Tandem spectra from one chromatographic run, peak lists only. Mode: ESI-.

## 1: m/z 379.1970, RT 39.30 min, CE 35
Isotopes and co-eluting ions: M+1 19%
Peak m/z	Rel. Int.
199.1149	10
217.1397	84
259.1607	3
319.2031	9
333.2253	14
335.2578	7
343.3241	4
361.3190	100

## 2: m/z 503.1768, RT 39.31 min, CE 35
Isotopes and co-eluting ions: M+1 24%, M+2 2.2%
Peak m/z	Rel. Int.
157.0222	5
160.9945	3
174.9484	6
178.9710	4
192.9792	13
195.0778	3
221.2555	2
233.0911	3
234.9683	3
293.0841	3
296.9405	3
299.1612	49
309.1895	11
310.2079	11
311.1762	3
312.0834	3
327.2024	9
337.1287	64
355.1244	100
399.1755	10
417.3001	9
441.2624	2
443.1884	10
457.3563	29
459.2709	32
460.5230	2
464.3186	3
467.3154	5
485.2601	34

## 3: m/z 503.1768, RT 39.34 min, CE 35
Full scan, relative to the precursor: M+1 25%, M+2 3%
Peak m/z	Rel. Int.
157.0327	4
161.1440	4
175.0243	9
179.0234	5
193.0396	15
194.9772	8
218.9868	2
221.1816	5
235.0053	3
257.1778	3
262.8642	2
293.0717	3
298.1971	2
299.1697	42
309.2445	7
310.2064	7
311.1186	6
323.3854	7
327.2294	11
337.1387	58
341.1258	4
355.1909	100
385.3398	4
399.1221	6
417.2860	9
443.3621	17
456.4096	16
457.3247	30
458.6833	8
459.3355	16
467.3561	3
484.6819	5
485.3322	47

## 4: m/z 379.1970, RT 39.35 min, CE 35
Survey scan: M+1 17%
Peak m/z	Rel. Int.
199.0923	12
217.1941	100
259.1562	5
289.1005	6
319.2076	16
333.2396	12
335.1907	3
343.3066	4
349.3105	3
361.2428	80

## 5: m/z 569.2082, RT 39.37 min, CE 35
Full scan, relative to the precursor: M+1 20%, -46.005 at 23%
Peak m/z	Rel. Int.
171.1730	3
295.2217	3
301.0858	3
325.3538	2
343.4195	2
351.1379	2
365.1334	7
377.2625	6
387.0990	3
393.3258	12
406.4867	3
407.1263	10
417.6717	2
423.3979	3
431.0988	4
435.0621	4
436.6524	4
507.3661	3
509.4200	60
523.3235	4
525.3603	100
527.4191	18
550.1320	7
551.4771	38

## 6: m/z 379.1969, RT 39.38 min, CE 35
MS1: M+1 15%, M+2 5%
Peak m/z	Rel. Int.
199.1163	9
217.1869	100
240.9685	3
259.1363	6
289.1150	15
317.1647	4
319.2393	47
333.1807	42
335.1885	27
343.1766	3
361.2286	82

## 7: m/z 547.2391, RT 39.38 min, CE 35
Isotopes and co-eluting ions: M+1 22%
Peak m/z	Rel. Int.
157.1358	6
161.1084	11
172.9490	19
174.9948	39
181.1798	3
183.1439	4
191.1288	10
193.1824	4
215.0956	13
234.9030	5
255.1322	5
335.3735	4
337.1686	7
341.2451	8
351.2930	7
377.2702	6
385.4341	4
392.3684	4
413.1559	4
415.3344	16
427.3698	15
429.3306	68
459.4297	4
466.8534	3
469.0076	13
475.4001	4
485.7045	7
487.3652	70
503.4825	12
505.5511	5
511.2581	17
515.5421	7
517.3881	9
528.2089	7
529.2094	100
530.0677	4

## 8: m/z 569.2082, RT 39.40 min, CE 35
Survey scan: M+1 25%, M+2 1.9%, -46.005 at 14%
Peak m/z	Rel. Int.
361.3109	5
375.3002	4
377.0306	4
393.2402	17
407.1868	5
507.5222	2
509.3165	16
525.3926	100
526.4125	3
527.4626	7
541.0311	3
551.4138	19

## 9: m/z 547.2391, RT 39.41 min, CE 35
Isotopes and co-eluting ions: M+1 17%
Peak m/z	Rel. Int.
161.1037	2
173.0155	17
175.0163	11
191.0628	2
193.0625	4
214.9960	7
235.0658	7
254.9958	3
335.2228	2
337.2867	7
340.3141	2
371.3226	3
377.2909	3
379.2950	4
415.5065	24
417.6713	3
425.1364	5
429.2911	41
431.3001	3
447.4269	3
449.2286	4
461.2283	4
487.3770	53
493.5785	3
501.2076	3
503.1772	8
505.1798	7
511.6128	9
515.4016	5
516.5210	3
517.3053	6
529.3408	100

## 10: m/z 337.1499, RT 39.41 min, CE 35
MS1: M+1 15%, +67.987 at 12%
Peak m/z	Rel. Int.
100.8791	50
107.0829	3
113.0129	100
114.9495	7
118.8832	96
125.0524	11
130.9810	27
142.8580	42
148.9991	18
157.0351	7
160.8808	23
163.1167	3
173.0218	43
174.9285	28
178.9806	50
191.1541	3
193.0771	3
211.0030	15
231.2764	2
256.8336	2
275.0359	52
291.3205	3
293.1782	69
295.1479	3
306.0705	2
319.2025	51

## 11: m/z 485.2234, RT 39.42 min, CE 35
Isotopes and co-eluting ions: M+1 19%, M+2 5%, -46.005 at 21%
Peak m/z	Rel. Int.
439.2843	100

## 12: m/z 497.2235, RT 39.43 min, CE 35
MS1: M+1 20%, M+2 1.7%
Peak m/z	Rel. Int.
156.9409	5
161.0635	6
175.0329	13
217.0795	3
229.2315	2
321.2351	49
337.2273	3
349.2004	3
377.4090	3
379.1789	6
391.4032	7
417.3542	14
435.4504	2
437.2427	62
451.3486	100
453.2788	12
461.2823	14
479.2204	59

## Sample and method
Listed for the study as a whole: Petroselinum crispum, blank sample
Instrument: LTQ-FT (Thermo Fisher Scientific)
This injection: tissue: shoot; treatment: cultivation shelf grown, 15N labeled; cultivar: Paramount; organism: Petroselinum crispum
Title: LC-MS analysis of parsley
Repository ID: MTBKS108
